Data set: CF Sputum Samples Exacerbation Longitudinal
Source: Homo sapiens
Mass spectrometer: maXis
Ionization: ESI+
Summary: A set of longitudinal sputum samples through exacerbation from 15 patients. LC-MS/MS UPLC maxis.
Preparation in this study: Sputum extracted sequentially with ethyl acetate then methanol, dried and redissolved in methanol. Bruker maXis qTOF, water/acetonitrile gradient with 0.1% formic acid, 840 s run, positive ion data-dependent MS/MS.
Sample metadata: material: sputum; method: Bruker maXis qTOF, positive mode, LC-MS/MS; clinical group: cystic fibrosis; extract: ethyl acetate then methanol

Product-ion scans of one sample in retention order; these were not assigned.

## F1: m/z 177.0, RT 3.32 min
102.0	29
115.1	30
121.0	30
122.0	31
123.0	67
127.0	29
135.9	30
138.9	51
139.0	34
141.0	32
143.0	40
151.0	36
157.0	48
164.0	34
173.0	31
175.0	100
176.9	44
177.0	59

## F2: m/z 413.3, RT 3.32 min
166.1	49
229.2	64
240.1	49
260.3	45
270.4	46
272.2	52
275.4	48
310.9	54
328.4	54
334.9	100
336.9	45
341.2	44
352.9	78
354.9	48
361.2	45
370.9	95
371.9	54
372.9	61

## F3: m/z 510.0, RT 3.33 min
199.1	54
238.2	50
329.4	58
340.7	64
378.0	57
388.9	100
407.1	55
418.4	50
422.5	56
427.6	71
438.5	55
438.5	53
459.5	52
463.6	63
467.3	50
478.3	54
494.7	56
510.3	66

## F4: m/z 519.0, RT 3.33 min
134.1	36
209.1	32
280.1	37
321.5	45
359.2	35
395.5	68
397.1	38
419.9	37
428.8	33
442.5	45
451.5	48
452.0	51
455.9	34
480.5	72
496.1	38
498.5	100
507.5	33
508.0	36

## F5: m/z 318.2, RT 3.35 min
159.1	69
195.1	67
215.6	70
230.9	66
231.0	76
232.9	100
233.9	73
254.2	73
256.9	73
269.0	67
269.4	91
273.9	66
274.0	83
276.9	67
281.4	67
293.6	72
296.9	91
315.9	72

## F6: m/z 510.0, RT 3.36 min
128.0	63
152.0	77
157.1	89
171.1	64
268.1	72
281.2	63
335.1	77
392.0	65
395.4	67
402.2	67
410.9	64
414.6	93
423.3	66
443.2	71
451.5	65
451.7	100
480.8	79
510.3	89

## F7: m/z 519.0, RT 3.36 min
156.1	45
188.1	80
205.1	72
211.2	46
275.1	42
310.7	45
338.7	43
345.2	43
359.2	79
390.9	44
395.5	73
442.5	59
449.3	44
451.5	52
480.5	64
498.5	54
507.5	100
509.2	45

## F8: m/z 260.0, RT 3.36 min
134.0	26
143.0	63
148.4	25
158.9	27
187.5	23
187.9	25
189.9	26
194.9	32
200.9	65
216.9	23
218.9	32
232.0	26
232.5	25
237.0	100
237.9	77
244.9	24
253.0	26
255.0	41

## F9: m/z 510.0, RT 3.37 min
287.1	62
288.7	62
316.9	54
354.2	100
376.0	52
388.9	51
390.9	56
401.4	54
406.8	56
410.8	51
414.8	69
427.7	64
447.8	62
454.8	59
455.6	66
456.7	54
473.3	56
510.3	82

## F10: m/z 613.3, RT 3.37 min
136.1	17
147.1	16
187.1	16
226.1	15
245.1	16
248.7	18
310.1	14
313.2	14
373.1	14
412.9	16
417.9	17
418.9	24
462.2	18
474.0	15
545.3	17
613.1	15
613.3	100
613.4	17

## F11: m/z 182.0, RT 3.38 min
98.0	53
102.0	39
103.0	44
110.9	44
116.0	43
123.0	79
125.0	50
134.0	90
134.5	39
134.9	100
140.0	43
141.0	46
141.0	39
143.0	52
151.0	39
159.0	39
173.0	43
177.0	83

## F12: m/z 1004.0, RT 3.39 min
127.1	44
138.1	38
155.1	36
168.1	45
418.2	36
517.3	54
764.4	38
774.7	38
819.8	42
823.6	38
839.0	57
933.6	46
944.0	100
946.1	45
983.6	38
988.4	35
1001.0	51
1004.4	43
